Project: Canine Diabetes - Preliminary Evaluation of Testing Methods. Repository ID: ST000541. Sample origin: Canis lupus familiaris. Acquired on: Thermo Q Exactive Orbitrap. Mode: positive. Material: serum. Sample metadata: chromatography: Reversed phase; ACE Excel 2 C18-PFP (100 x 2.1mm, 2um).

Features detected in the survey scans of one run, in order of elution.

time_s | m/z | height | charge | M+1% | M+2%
71 | 146.0810 | 8.8e5 | 1 | 6 | -
71 | 100.0392 | 3.5e5 | - | - | -
71 | 131.9296 | 1.7e5 | - | - | -
72 | 140.0317 | 1.0e6 | - | - | -
72 | 155.0281 | 5.6e5 | - | - | -
72 | 188.0913 | 4.4e5 | 1 | 10 | -
72 | 190.9632 | 4.3e5 | - | - | -
72 | 219.0170 | 4.2e5 | - | - | -
72 | 110.9752 | 2.9e5 | - | - | -
72 | 117.0249 | 2.5e5 | - | - | -
72 | 106.5247 | 1.9e5 | - | - | -
72 | 110.0123 | 7.1e5 | - | - | -
72 | 255.1080 | 6.5e5 | 1 | 8 | -
72 | 128.9857 | 6.0e5 | - | - | -
72 | 203.1133 | 5.9e5 | - | - | -
72 | 76.0393 | 5.0e5 | - | - | -
72 | 131.0273 | 3.6e5 | - | - | -
72 | 265.0224 | 3.3e5 | - | - | -
72 | 237.0275 | 2.7e5 | - | - | -
72 | 181.0082 | 2.3e5 | - | - | -
72 | 185.9841 | 2.2e5 | - | - | -
72 | 162.0758 | 1.8e5 | - | - | -
72 | 139.5309 | 8.9e5 | - | - | -
72 | 146.9962 | 6.6e5 | - | - | -
72 | 165.0068 | 5.1e5 | - | - | -
72 | 119.5193 | 4.0e5 | - | - | -
72 | 174.0758 | 3.5e5 | - | - | -
72 | 201.0065 | 3.0e5 | - | - | -
72 | 159.0135 | 2.4e5 | - | - | -
72 | 201.0650 | 2.1e5 | - | - | -
72 | 149.0939 | 1.7e5 | - | - | -
72 | 226.0375 | 1.7e5 | - | - | -
72 | 115.5300 | 7.2e5 | - | - | -
72 | 153.0135 | 7.0e5 | - | - | -
72 | 98.9842 | 4.2e5 | - | - | -
72 | 124.0337 | 3.3e5 | - | - | -
72 | 152.0679 | 2.9e5 | - | - | -
72 | 176.0914 | 2.6e5 | - | - | -
72 | 92.0257 | 2.3e5 | - | - | -
72 | 149.0813 | 1.9e5 | - | - | -
72 | 188.0226 | 1.3e6 | - | - | -
72 | 315.0181 | 8.5e5 | 1 | 18 | -
72 | 187.1073 | 3.8e5 | - | - | -
72 | 99.5122 | 3.7e5 | - | - | -
72 | 225.0343 | 3.5e5 | - | - | -
72 | 104.0220 | 3.5e5 | - | - | -
72 | 126.5363 | 2.7e5 | - | - | -
72 | 91.0389 | 2.4e5 | - | - | -
72 | 128.5246 | 2.0e5 | - | - | -
72 | 100.5099 | 1.9e5 | - | - | -
72 | 116.5283 | 1.8e5 | - | - | -
72 | 111.0202 | 1.8e5 | - | - | -
73 | 233.9815 | 1.3e6 | 1 | 8 | -
73 | 152.0016 | 8.6e5 | 1 | 5 | -
73 | 143.0814 | 6.8e5 | - | - | -
73 | 112.5257 | 5.3e5 | - | - | -
73 | 244.1108 | 3.9e5 | 1 | 12 | -
73 | 177.0240 | 3.0e5 | 1 | 13 | -
73 | 150.0216 | 2.4e5 | - | - | -
73 | 171.0240 | 2.1e5 | - | - | -
73 | 242.1604 | 1.1e6 | 1 | 10 | -
73 | 113.9636 | 7.6e5 | - | - | -
73 | 132.1017 | 6.9e5 | - | - | -
73 | 212.1024 | 6.2e5 | 1 | 9 | -
73 | 256.0921 | 5.9e5 | 1 | 13 | -
73 | 134.1173 | 5.6e5 | - | - | -
73 | 262.1278 | 3.5e5 | - | - | -
73 | 156.0764 | 3.2e5 | - | - | -
73 | 85.5096 | 2.9e5 | - | - | -
73 | 275.0078 | 2.2e5 | - | - | -
73 | 97.9913 | 2.2e5 | - | - | -
73 | 251.0334 | 2.1e5 | - | - | -
73 | 176.0294 | 8.7e5 | - | - | -
73 | 216.0175 | 5.5e5 | 1 | 6 | -
73 | 156.1016 | 4.1e5 | - | - | -
73 | 144.9918 | 2.1e5 | - | - | -
73 | 149.9401 | 1.7e5 | - | - | -
73 | 194.0399 | 1.6e5 | - | - | -
73 | 98.5120 | 1.1e6 | - | - | -
73 | 242.9971 | 3.0e5 | - | - | -
73 | 134.0810 | 8.6e5 | 1 | 6 | -
74 | 156.0627 | 2.7e5 | - | - | -
74 | 179.0126 | 2.4e5 | - | - | -
74 | 102.0913 | 5.2e5 | - | - | -
74 | 162.0071 | 2.6e5 | - | - | -
74 | 151.0179 | 1.8e5 | - | - | -
74 | 174.0338 | 1.7e5 | - | - | -
74 | 230.9819 | 1.6e5 | - | - | -
74 | 166.0835 | 8.5e5 | 1 | 8 | -
74 | 202.0503 | 2.4e5 | - | - | -
74 | 170.9765 | 2.0e5 | - | - | -
75 | 171.0760 | 8.7e5 | 1 | 8 | -
75 | 88.0392 | 6.8e5 | - | - | -
75 | 126.0912 | 1.7e5 | - | - | -
75 | 186.0982 | 3.3e5 | - | - | -
75 | 211.1047 | 2.8e5 | - | - | -
75 | 167.0369 | 6.3e5 | 1 | 6 | -
75 | 159.0761 | 4.1e5 | - | - | -
75 | 105.5090 | 1.7e5 | - | - | -
75 | 117.0170 | 2.7e5 | - | - | -
76 | 211.0684 | 9.0e5 | 1 | 8 | -
76 | 130.0497 | 5.2e5 | 1 | 6 | -
76 | 172.0600 | 4.1e5 | 1 | 7 | -
76 | 134.5337 | 3.2e5 | - | - | -
76 | 143.5390 | 2.7e5 | - | - | -
76 | 132.0310 | 2.7e5 | - | - | -
76 | 279.1180 | 1.9e5 | - | - | -
77 | 148.0424 | 7.9e5 | - | - | -
77 | 259.0918 | 4.8e5 | 1 | 11 | -
77 | 86.0600 | 6.5e5 | 1 | 6 | -
77 | 120.5363 | 2.7e5 | - | - | -
77 | 127.0339 | 2.4e5 | - | - | -
78 | 194.0478 | 3.9e5 | 1 | 6 | -
78 | 84.0444 | 3.2e5 | - | - | -
78 | 100.0289 | 2.2e5 | - | - | -
78 | 82.5371 | 1.8e5 | - | - | -
78 | 110.0600 | 6.6e5 | 1 | 6 | -
78 | 168.0991 | 1.8e5 | - | - | -
78 | 202.0503 | 1.7e5 | - | - | -
79 | 148.0601 | 3.0e5 | - | - | -
79 | 111.0552 | 2.3e5 | - | - | -
79 | 145.0350 | 1.8e5 | - | - | -
79 | 240.0707 | 1.8e5 | - | - | -
80 | 102.0338 | 1.1e6 | - | - | -
80 | 167.0125 | 6.6e5 | - | - | -
80 | 205.0338 | 2.3e5 | - | - | -
80 | 247.0918 | 8.9e5 | 1 | 10 | -
80 | 172.5415 | 4.4e5 | 2 | 15 | -
81 | 269.0737 | 2.8e5 | 1 | 14 | -
81 | 146.0446 | 7.9e5 | 1 | 5 | -
81 | 113.0345 | 6.0e5 | - | - | -
81 | 180.9894 | 1.7e5 | - | - | -
81 | 129.0657 | 9.0e5 | 1 | 5 | -
81 | 120.0235 | 4.2e5 | - | - | -
83 | 132.1129 | 2.1e5 | - | - | -
83 | 172.0403 | 7.0e5 | - | - | -
83 | 111.0391 | 2.2e5 | - | - | -
83 | 162.9969 | 1.8e5 | - | - | -
83 | 100.0327 | 3.7e5 | - | - | -
83 | 234.0100 | 2.2e5 | - | - | -
83 | 170.0243 | 4.1e5 | - | - | -
83 | 188.0345 | 2.1e5 | - | - | -
84 | 229.1176 | 5.1e5 | 1 | 11 | -
84 | 212.1024 | 1.8e5 | - | - | -
84 | 90.9766 | 1.8e5 | - | - | -
84 | 160.0255 | 1.7e5 | - | - | -
84 | 140.0680 | 1.3e6 | - | - | -
84 | 209.0552 | 4.5e5 | 1 | 12 | -
84 | 183.0417 | 3.0e5 | 2 | 13 | -
84 | 162.5282 | 2.7e5 | - | - | -
84 | 170.5145 | 2.5e5 | 2 | 13 | -
84 | 155.0447 | 2.4e5 | - | - | -
84 | 329.0283 | 1.9e5 | - | - | -
84 | 208.0939 | 3.0e5 | - | - | -
84 | 186.9805 | 2.4e5 | - | - | -
85 | 136.0616 | 4.0e5 | - | - | -
85 | 176.0550 | 2.3e5 | - | - | -
86 | 174.0384 | 2.4e5 | - | - | -
86 | 146.0809 | 9.2e5 | 1 | 6 | -
86 | 267.1543 | 1.9e5 | - | - | -
87 | 179.1386 | 1.6e5 | - | - | -
87 | 150.0772 | 2.7e5 | - | - | -
87 | 129.0518 | 6.8e5 | 1 | 4 | -
89 | 154.0972 | 3.8e5 | 1 | 8 | -
90 | 159.0761 | 2.9e5 | - | - | -
90 | 137.0265 | 4.9e5 | - | - | -
92 | 112.0868 | 4.7e5 | 1 | 5 | -
92 | 70.0652 | 1.9e5 | - | - | -
92 | 296.0844 | 4.4e5 | - | - | -
92 | 124.0505 | 2.3e5 | - | - | -
92 | 547.1986 | 2.0e5 | 1 | 26 | -
92 | 348.0693 | 3.0e5 | 1 | 13 | -
93 | 169.0604 | 5.4e5 | - | - | -
93 | 217.1289 | 1.8e5 | - | - | -
93 | 124.0630 | 3.8e5 | 1 | 6 | -
94 | 116.5281 | 1.8e5 | - | - | -
95 | 180.0990 | 5.9e5 | 1 | 9 | -
96 | 167.0924 | 5.5e5 | 1 | 7 | -
96 | 86.0964 | 4.2e5 | 1 | 6 | -
96 | 160.0601 | 1.7e5 | - | - | -
97 | 111.0916 | 4.9e5 | 1 | 8 | -
97 | 131.0337 | 3.9e5 | - | - | -
98 | 269.1237 | 2.1e5 | 1 | 14 | -
98 | 171.0760 | 2.1e5 | - | - | -
99 | 97.0284 | 3.1e5 | - | - | -
99 | 118.0498 | 3.0e5 | - | - | -
100 | 155.0812 | 7.2e5 | 1 | 8 | -
100 | 158.1282 | 2.8e5 | 1 | 7 | -
100 | 146.1172 | 2.7e5 | - | - | -
101 | 103.0501 | 2.7e5 | - | - | -
101 | 125.0319 | 1.7e5 | - | - | -
101 | 150.0581 | 8.0e5 | 1 | 6 | 5
101 | 172.0399 | 4.2e5 | 1 | 6 | 5
101 | 83.0216 | 2.3e5 | - | - | -
102 | 130.0337 | 2.2e5 | - | - | -
102 | 162.0757 | 1.1e6 | 1 | 6 | -
102 | 120.0654 | 2.2e5 | - | - | -
102 | 184.0577 | 1.7e5 | - | - | -
103 | 115.0501 | 2.1e5 | - | - | -
104 | 153.5464 | 5.7e5 | - | - | -
104 | 144.5411 | 2.8e5 | - | - | -
105 | 226.1280 | 4.1e5 | 1 | 10 | -
105 | 231.0833 | 1.0e6 | 1 | 9 | -
105 | 258.1078 | 2.3e5 | 1 | 9 | -
106 | 208.0633 | 7.0e5 | 1 | 8 | -
106 | 132.0310 | 2.7e5 | - | - | -
106 | 232.0122 | 3.5e5 | - | - | -
106 | 270.9996 | 3.4e5 | 1 | 10 | -
106 | 230.0451 | 2.5e5 | - | - | -
106 | 135.0356 | 2.3e5 | - | - | -
106 | 259.0918 | 7.1e5 | 1 | 11 | 4
106 | 229.9741 | 5.6e5 | 1 | 8 | 6
106 | 109.0284 | 5.3e5 | - | - | -
106 | 84.0443 | 5.3e5 | - | - | -
106 | 100.0231 | 5.3e5 | - | - | -
106 | 178.5415 | 3.5e5 | 2 | 16 | -
106 | 190.0818 | 3.2e5 | - | - | -
106 | 214.0017 | 3.1e5 | - | - | -
106 | 125.5285 | 2.9e5 | - | - | -
106 | 114.0206 | 2.6e5 | - | - | -
106 | 111.5311 | 5.0e5 | - | - | -
106 | 185.0302 | 1.9e5 | - | - | -
106 | 143.5390 | 6.7e5 | - | - | -
106 | 123.0258 | 5.3e5 | - | - | -
106 | 120.5363 | 4.6e5 | - | - | -
107 | 146.0415 | 2.8e5 | - | - | -
107 | 226.0792 | 8.0e5 | 1 | 8 | -
107 | 145.1332 | 2.3e5 | - | - | -
107 | 70.0651 | 1.8e5 | - | - | -
108 | 151.0444 | 2.6e5 | 2 | 11 | -
108 | 139.5365 | 2.1e5 | - | - | -
108 | 114.0661 | 4.7e5 | - | - | -
109 | 200.0913 | 1.3e6 | 1 | 9 | -
109 | 129.0546 | 2.6e5 | - | - | -
110 | 110.0600 | 2.0e5 | - | - | -
110 | 138.0523 | 3.5e5 | - | - | -
111 | 115.0284 | 4.5e5 | - | - | -
111 | 177.1230 | 2.8e5 | 1 | 11 | -
111 | 168.0652 | 1.0e6 | 1 | 9 | -
111 | 150.0542 | 2.2e5 | - | - | -
111 | 175.0233 | 1.8e5 | - | - | -
112 | 210.0604 | 5.0e5 | 1 | 8 | -
112 | 145.5126 | 3.9e5 | - | - | -
112 | 129.0180 | 4.2e5 | 1 | 5 | -
112 | 215.0157 | 2.7e5 | - | - | -
112 | 147.0286 | 2.5e5 | - | - | -
113 | 147.0761 | 1.8e5 | - | - | -
114 | 121.0719 | 1.9e5 | - | - | -
114 | 172.9425 | 1.8e5 | - | - | -
115 | 175.1074 | 3.2e5 | 1 | 9 | -
116 | 195.9583 | 1.9e5 | - | - | -
117 | 109.0760 | 6.7e5 | 1 | 7 | -
117 | 138.0427 | 5.0e5 | - | - | -
117 | 175.0015 | 2.7e5 | - | - | -
117 | 177.0629 | 2.4e5 | - | - | -
118 | 273.0836 | 2.9e5 | 1 | 11 | -
118 | 126.5237 | 1.9e5 | - | - | -
118 | 152.0704 | 6.6e5 | 1 | 9 | -
118 | 121.0283 | 3.0e5 | - | - | -
119 | 109.5204 | 5.5e5 | - | - | -
119 | 100.5151 | 1.9e5 | - | - | -
119 | 103.0389 | 5.4e5 | 1 | 5 | -
119 | 125.0207 | 2.3e5 | - | - | -
119 | 197.9843 | 2.3e5 | - | - | -
119 | 116.1069 | 2.3e5 | - | - | -
121 | 131.0813 | 3.2e5 | - | - | -
122 | 161.0239 | 4.2e5 | - | - | -
123 | 157.0969 | 3.4e5 | 1 | 8 | -
125 | 113.0309 | 7.0e5 | - | - | -
125 | 189.0065 | 8.0e5 | 1 | 6 | -
125 | 204.9789 | 6.7e5 | 1 | 7 | -
125 | 105.0545 | 4.6e5 | 1 | 4 | -
125 | 207.0171 | 3.0e5 | - | - | -
125 | 133.0332 | 2.5e5 | - | - | -
125 | 110.5282 | 1.9e5 | - | - | -
125 | 122.0361 | 6.3e5 | - | - | -
125 | 127.0366 | 3.3e5 | - | - | -
125 | 124.0505 | 7.0e5 | 1 | 5 | -
125 | 537.1906 | 2.6e5 | 1 | 24 | -
126 | 280.0896 | 6.2e5 | 1 | 12 | -
126 | 143.0580 | 1.7e5 | - | - | -
127 | 156.1017 | 2.3e5 | 1 | 9 | -
127 | 485.1982 | 3.6e5 | 1 | 24 | -
129 | 455.1876 | 6.1e5 | 1 | 20 | -
129 | 138.0522 | 1.3e6 | 1 | 6 | -
129 | 98.0599 | 3.7e5 | 1 | 9 | -
129 | 161.1280 | 1.7e5 | - | - | -
129 | 99.0440 | 4.2e5 | - | - | -
129 | 79.5195 | 1.9e5 | - | - | -
130 | 477.1692 | 3.2e5 | 1 | 21 | -
130 | 142.0857 | 4.6e5 | - | - | -
130 | 250.0790 | 1.2e6 | - | - | -
130 | 203.1383 | 4.9e5 | - | - | -
130 | 79.5195 | 1.8e5 | - | - | -
130 | 168.1125 | 2.9e5 | - | - | -
131 | 133.0990 | 1.4e6 | - | - | -
131 | 190.1179 | 1.3e6 | 1 | 8 | -
131 | 154.0469 | 9.4e5 | - | - | -
131 | 115.0503 | 5.6e5 | - | - | -
131 | 169.0332 | 3.8e5 | - | - | -
131 | 263.1956 | 1.8e5 | - | - | -
131 | 216.0536 | 5.1e5 | - | - | -
131 | 176.0656 | 2.9e5 | - | - | -
131 | 83.0603 | 9.4e5 | - | - | -
131 | 90.0549 | 5.6e5 | - | - | -
132 | 70.0125 | 1.1e6 | - | - | -
132 | 232.0263 | 2.2e5 | - | - | -
132 | 134.1052 | 1.4e6 | 1 | 9 | -
132 | 242.0812 | 7.9e5 | - | - | -
132 | 152.0314 | 3.5e5 | - | - | -
132 | 313.1363 | 2.3e5 | - | - | -
134 | 221.0914 | 6.4e5 | - | - | -
134 | 291.1544 | 2.1e5 | - | - | -
134 | 202.9856 | 2.5e5 | - | - | -
135 | 108.5125 | 8.3e5 | - | - | -
135 | 174.9910 | 3.4e5 | - | - | -
135 | 120.0204 | 7.6e5 | - | - | -
135 | 129.0258 | 5.4e5 | - | - | -
135 | 119.0337 | 3.1e5 | - | - | -
135 | 105.0367 | 1.9e5 | - | - | -
135 | 147.0125 | 1.8e5 | - | - | -
135 | 117.5178 | 9.3e5 | - | - | -
135 | 213.9790 | 1.8e5 | - | - | -
136 | 84.0807 | 2.8e5 | - | - | -
136 | 141.0154 | 2.0e5 | - | - | -
136 | 244.0921 | 1.3e6 | 1 | 10 | -
136 | 140.0228 | 6.0e5 | - | - | -
137 | 261.0274 | 1.8e5 | - | - | -
137 | 113.0708 | 4.2e5 | 1 | 9 | -
137 | 266.0740 | 3.9e5 | 1 | 10 | -
137 | 204.9789 | 1.1e6 | 1 | 6 | 4
137 | 101.5229 | 1.1e6 | - | - | -
137 | 176.0514 | 7.7e5 | 2 | 14 | -
137 | 153.0631 | 5.6e5 | 1 | 6 | -
137 | 149.0182 | 4.4e5 | - | - | -
137 | 124.0279 | 3.9e5 | - | - | -
137 | 127.0366 | 3.4e5 | - | - | -
137 | 133.5349 | 2.7e5 | - | - | -
137 | 293.0536 | 2.3e5 | - | - | -
137 | 142.0384 | 2.2e5 | - | - | -
137 | 193.0284 | 2.1e5 | - | - | -
137 | 161.0117 | 2.1e5 | - | - | -
138 | 105.0546 | 1.3e6 | 1 | 5 | -
138 | 144.5411 | 1.1e6 | - | - | -
138 | 122.5379 | 3.3e5 | - | - | -
138 | 200.0001 | 1.9e5 | - | - | -
138 | 111.0299 | 1.9e5 | - | - | -
138 | 247.0482 | 3.1e5 | - | - | -
138 | 167.0290 | 2.4e5 | - | - | -
138 | 97.9913 | 1.8e5 | - | - | -
138 | 207.0171 | 7.3e5 | 1 | 6 | -
138 | 184.0277 | 2.6e5 | - | - | -
138 | 143.1177 | 2.2e5 | - | - | -
141 | 129.0656 | 3.2e5 | 1 | 7 | -
141 | 147.0761 | 5.3e5 | 1 | 6 | -
141 | 86.0600 | 3.2e5 | - | - | -
141 | 164.9479 | 1.7e5 | - | - | -
144 | 157.9734 | 2.2e5 | - | - | -
145 | 166.9860 | 1.7e5 | - | - | -
146 | 83.0216 | 3.0e5 | - | - | -
146 | 161.9689 | 1.9e5 | - | - | -
146 | 203.1385 | 8.9e5 | 1 | 10 | -
147 | 118.9425 | 1.2e6 | - | - | -
147 | 85.0284 | 2.3e5 | - | - | -
147 | 152.9971 | 1.8e5 | - | - | -
147 | 96.1591 | 7.1e5 | - | - | -
147 | 140.1515 | 1.8e5 | - | - | -
148 | 176.0909 | 2.2e5 | - | - | -
148 | 347.1477 | 3.2e5 | - | - | -
149 | 232.0264 | 3.2e5 | - | - | -
149 | 110.0086 | 2.0e5 | - | - | -
149 | 79.5195 | 1.8e5 | - | - | -
149 | 91.1131 | 1.2e6 | - | - | -
149 | 70.0126 | 1.1e6 | - | - | -
149 | 176.0656 | 4.7e5 | - | - | -
149 | 73.0281 | 1.7e5 | - | - | -
149 | 75.0311 | 4.1e5 | - | - | -
149 | 432.2369 | 2.8e5 | 1 | 20 | -
149 | 234.0643 | 1.9e5 | - | - | -
149 | 216.0537 | 8.1e5 | - | - | -
149 | 137.1182 | 5.6e5 | - | - | -
149 | 263.1956 | 3.6e5 | - | - | -
149 | 143.9585 | 1.9e5 | - | - | -
149 | 87.0934 | 1.8e5 | - | - | -
150 | 160.1032 | 2.9e5 | - | - | -
150 | 83.0603 | 8.6e5 | - | - | -
150 | 132.2605 | 5.0e5 | - | - | -
150 | 126.9896 | 2.0e5 | - | - | -
151 | 188.0539 | 1.3e6 | - | - | -
151 | 111.0387 | 1.6e5 | - | - | -
152 | 139.9631 | 4.3e5 | - | - | -
153 | 132.1439 | 4.8e5 | - | - | -
156 | 157.0969 | 8.0e5 | 1 | 7 | -
156 | 130.0863 | 6.4e5 | 1 | 6 | -
159 | 294.1540 | 2.5e5 | 1 | 16 | -
160 | 160.0965 | 3.2e5 | 1 | 7 | -
161 | 203.0075 | 6.1e5 | 1 | 6 | -
161 | 226.0834 | 4.9e5 | 1 | 9 | -
161 | 144.1017 | 2.2e5 | - | - | -
161 | 181.0257 | 2.1e5 | - | - | -
